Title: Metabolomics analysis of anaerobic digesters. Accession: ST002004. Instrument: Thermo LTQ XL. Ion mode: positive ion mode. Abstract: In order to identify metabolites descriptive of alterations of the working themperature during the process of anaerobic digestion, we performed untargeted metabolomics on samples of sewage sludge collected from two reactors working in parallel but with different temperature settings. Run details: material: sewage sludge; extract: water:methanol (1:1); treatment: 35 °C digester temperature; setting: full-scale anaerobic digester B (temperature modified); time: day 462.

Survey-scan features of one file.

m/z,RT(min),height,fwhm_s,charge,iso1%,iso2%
463.302,10.47,2.6e4,10,-,-,-
450.649,10.47,2.2e4,8,-,-,-
278.955,10.47,1.8e4,7,-,-,-
325.050,10.48,3.0e5,8,1,8,7
546.193,10.48,2.1e4,11,-,-,-
243.279,10.48,1.9e4,9,-,-,-
218.943,10.48,1.7e4,6,-,-,-
277.062,10.50,4.4e5,5,-,-,-
165.013,10.50,3.8e5,4,-,-,-
375.251,10.50,2.9e4,4,-,-,-
279.060,10.50,1.7e4,5,-,-,-
366.054,10.50,1.4e4,6,-,-,-
140.068,10.51,2.7e5,4,-,-,-
299.044,10.51,1.4e5,10,-,-,-
568.175,10.51,9.6e4,5,-,-,-
347.032,10.51,8.3e4,9,-,-,-
593.201,10.51,8.0e4,7,-,-,-
156.042,10.51,3.6e4,4,-,-,-
308.105,10.51,2.4e4,4,-,-,-
268.188,10.51,2.1e4,4,-,-,-
239.053,10.51,1.9e4,8,-,-,-
311.095,10.51,1.6e4,6,-,-,-
238.999,10.51,1.6e4,11,-,-,-
239.159,10.51,1.5e4,9,-,-,-
595.198,10.51,1.0e4,7,-,-,-
241.102,10.53,2.8e5,12,-,-,-
239.102,10.53,9.5e4,12,-,-,-
239.099,10.53,5.8e4,10,-,-,-
419.277,10.53,2.7e4,7,-,-,-
308.087,10.53,2.0e4,6,-,-,-
239.092,10.53,2.0e4,11,-,-,-
310.099,10.53,1.9e4,8,-,-,-
104.107,10.53,1.8e4,7,-,-,-
96.921,10.53,1.1e4,7,-,-,-
239.112,10.54,7.9e4,12,-,-,-
239.111,10.54,7.2e4,13,-,-,-
477.204,10.54,5.4e4,11,1,24,-
261.082,10.54,5.3e4,12,-,-,-
239.213,10.54,1.8e4,7,-,-,-
551.355,10.54,1.4e4,10,-,-,-
270.094,10.54,1.2e4,11,-,-,-
239.100,10.56,8.1e4,14,-,-,-
186.989,10.56,5.9e4,22,-,-,-
381.047,10.56,4.8e4,8,-,-,-
261.093,10.56,4.3e4,5,-,-,-
499.186,10.57,8.0e4,10,-,-,-
463.050,10.57,2.4e4,5,-,-,-
242.105,10.57,2.0e4,12,-,-,-
590.156,10.57,2.0e4,5,-,-,-
104.988,10.58,1.0e5,4,-,-,-
521.168,10.58,6.3e4,7,-,-,-
543.150,10.58,5.3e4,11,-,-,-
268.097,10.58,3.5e4,6,-,-,-
262.085,10.58,2.6e4,8,-,-,-
625.154,10.58,2.3e4,10,-,-,-
449.073,10.58,1.6e4,4,-,-,-
330.062,10.58,1.5e4,5,-,-,-
194.621,10.58,1.3e4,45,-,-,-
240.103,10.60,3.6e4,12,-,-,-
369.014,10.60,2.6e4,31,-,-,-
146.094,10.60,2.4e4,7,-,-,-
285.065,10.61,5.8e4,14,-,-,-
447.076,10.64,2.6e5,13,1,16,-
284.073,10.64,1.2e5,14,-,-,-
104.988,10.64,7.9e4,9,-,-,-
105.007,10.64,6.8e4,9,-,-,-
261.095,10.64,3.2e4,12,-,-,-
283.065,10.64,2.2e4,17,-,-,-
269.126,10.64,1.9e4,11,-,-,-
391.102,10.64,1.6e4,8,-,-,-
104.944,10.64,1.3e4,5,-,-,-
186.991,10.66,1.6e5,8,-,-,-
186.998,10.66,1.4e5,8,-,-,-
611.081,10.66,8.6e4,11,-,-,-
104.976,10.66,7.0e4,9,-,-,-
105.023,10.66,6.9e4,7,-,-,-
88.075,10.66,4.1e4,15,-,-,-
82.945,10.66,3.7e4,24,-,-,-
187.032,10.66,2.9e4,16,-,-,-
104.982,10.66,2.8e4,33,-,-,-
181.028,10.66,2.7e4,8,-,-,-
341.028,10.66,2.5e4,10,-,-,-
134.018,10.66,2.3e4,8,-,-,-
351.009,10.66,2.1e4,10,-,-,-
121.974,10.66,1.9e4,9,-,-,-
66.149,10.66,1.9e4,60,-,-,-
106.045,10.66,1.7e4,17,-,-,-
529.078,10.67,9.5e4,14,1,25,-
187.001,10.67,7.6e4,3,-,-,-
268.992,10.67,7.5e4,10,-,-,-
693.088,10.67,2.9e4,15,-,-,-
268.977,10.69,2.8e4,17,-,-,-
186.958,10.69,2.6e4,22,-,-,-
597.010,10.70,1.5e5,25,-,-,-
65.012,10.70,3.0e4,29,-,-,-
186.981,10.70,2.1e4,18,-,-,-
283.046,10.70,2.0e4,9,-,-,-
283.051,10.70,1.6e4,5,-,-,-
186.987,10.72,7.7e4,4,-,-,-
187.004,10.72,7.4e4,3,-,-,-
172.979,10.72,2.0e4,8,-,-,-
82.026,10.73,9.6e4,14,-,-,-
128.953,10.73,6.2e4,51,-,-,-
516.010,10.73,4.7e4,17,-,-,-
187.006,10.73,2.7e4,7,-,-,-
165.109,10.73,1.9e4,14,-,-,-
186.970,10.73,1.7e4,9,-,-,-
90.976,10.73,1.6e4,6,-,-,-
414.077,10.73,1.4e4,13,-,-,-
268.990,10.74,6.1e4,10,-,-,-
679.015,10.74,5.8e4,17,-,-,-
408.960,10.74,3.3e4,15,-,-,-
598.013,10.74,3.2e4,14,-,-,-
187.069,10.74,3.2e4,30,-,-,-
186.984,10.74,3.0e4,30,-,-,-
164.948,10.74,1.4e4,6,-,-,-
244.954,10.76,1.1e5,44,-,-,-
507.328,10.76,3.3e4,80,-,-,-
186.921,10.76,2.8e4,31,-,-,-
254.983,10.76,1.9e4,29,-,-,-
146.018,10.77,3.5e5,37,-,-,-
515.007,10.79,4.0e5,21,-,-,-
269.004,10.79,8.8e4,19,-,-,-
188.999,10.79,6.3e4,25,-,-,-
761.018,10.79,3.0e4,20,-,-,-
463.302,10.79,2.6e4,14,-,-,-
350.994,10.79,2.5e4,16,-,-,-
61.310,10.79,2.3e4,42,-,-,-
448.978,10.80,4.5e4,30,-,-,-
268.985,10.80,3.6e4,16,-,-,-
490.962,10.80,2.4e4,16,-,-,-
330.058,10.80,1.3e4,10,-,-,-
187.003,10.82,5.9e4,7,-,-,-
287.116,10.82,5.4e4,10,-,-,-
186.978,10.82,2.5e4,25,-,-,-
298.025,10.82,1.2e4,10,-,-,-
326.957,10.83,3.9e4,25,-,-,-
374.963,10.83,3.6e4,29,-,-,-
456.965,10.83,1.6e4,18,-,-,-
268.992,10.85,8.0e4,15,-,-,-
269.006,10.85,6.8e4,19,-,-,-
292.959,10.85,6.6e4,19,-,-,-
308.104,10.85,2.2e4,6,-,-,-
325.069,10.85,2.1e4,14,-,-,-
166.107,10.85,1.5e4,8,-,-,-
271.002,10.86,5.6e4,29,-,-,-
134.018,10.87,1.8e4,9,-,-,-
187.008,10.89,3.9e4,19,-,-,-
330.062,10.89,2.4e4,10,-,-,-
269.126,10.89,1.4e4,14,-,-,-
104.999,10.90,4.8e4,26,-,-,-
104.977,10.92,3.7e4,13,-,-,-
105.007,10.92,2.7e4,7,-,-,-
268.987,10.92,2.2e4,9,-,-,-
93.809,10.92,1.7e4,37,-,-,-
328.954,10.92,1.3e4,11,-,-,-
508.990,10.93,2.2e4,27,-,-,-
414.077,10.93,2.1e4,14,-,-,-
219.017,10.93,1.3e4,6,-,-,-
142.938,10.95,2.5e5,15,-,-,-
164.920,10.95,2.2e5,17,-,-,-
82.026,10.95,7.8e4,23,-,-,-
226.988,10.95,6.3e4,48,-,-,-
332.074,10.95,5.0e4,30,-,-,-
246.951,10.95,3.9e4,37,-,-,-
410.929,10.95,3.8e4,15,-,-,-
62.981,10.95,3.4e4,27,-,-,-
246.923,10.96,1.4e5,12,-,-,-
492.932,10.96,3.2e4,17,-,-,-
262.897,10.96,1.3e4,12,-,-,-
451.151,10.98,2.1e4,17,-,-,-
106.971,10.99,3.1e4,52,-,-,-
413.084,10.99,2.7e4,25,-,-,-
82.944,11.01,3.4e4,4,-,-,-
551.354,11.01,2.2e4,21,-,-,-
121.974,11.01,2.1e4,36,-,-,-
183.965,11.01,2.0e4,6,-,-,-
288.118,11.01,1.6e4,4,-,-,-
99.360,11.01,1.4e4,6,-,-,-
328.926,11.02,8.6e4,15,-,-,-
162.950,11.02,5.1e4,51,-,-,-
331.077,11.02,2.4e4,14,-,-,-
166.106,11.02,2.3e4,18,-,-,-
186.999,11.03,1.0e5,15,-,-,-
366.975,11.03,1.0e5,61,-,-,-
258.131,11.03,8.5e4,9,-,-,-
287.116,11.05,8.2e4,17,-,-,-
530.982,11.05,2.4e4,4,-,-,-
186.975,11.05,2.1e4,17,-,-,-
164.029,11.05,1.5e4,8,-,-,-
81.987,11.09,3.2e4,10,-,-,-
140.068,11.11,5.0e4,25,-,-,-
104.961,11.12,4.7e4,16,-,-,-
453.083,11.12,2.2e4,28,-,-,-
262.091,11.12,1.8e4,10,-,-,-
360.958,11.12,1.3e4,9,-,-,-
101.071,11.12,1.2e4,9,-,-,-
269.007,11.14,3.8e4,27,-,-,-
164.948,11.14,2.3e4,32,-,-,-
299.044,11.14,2.0e4,16,-,-,-
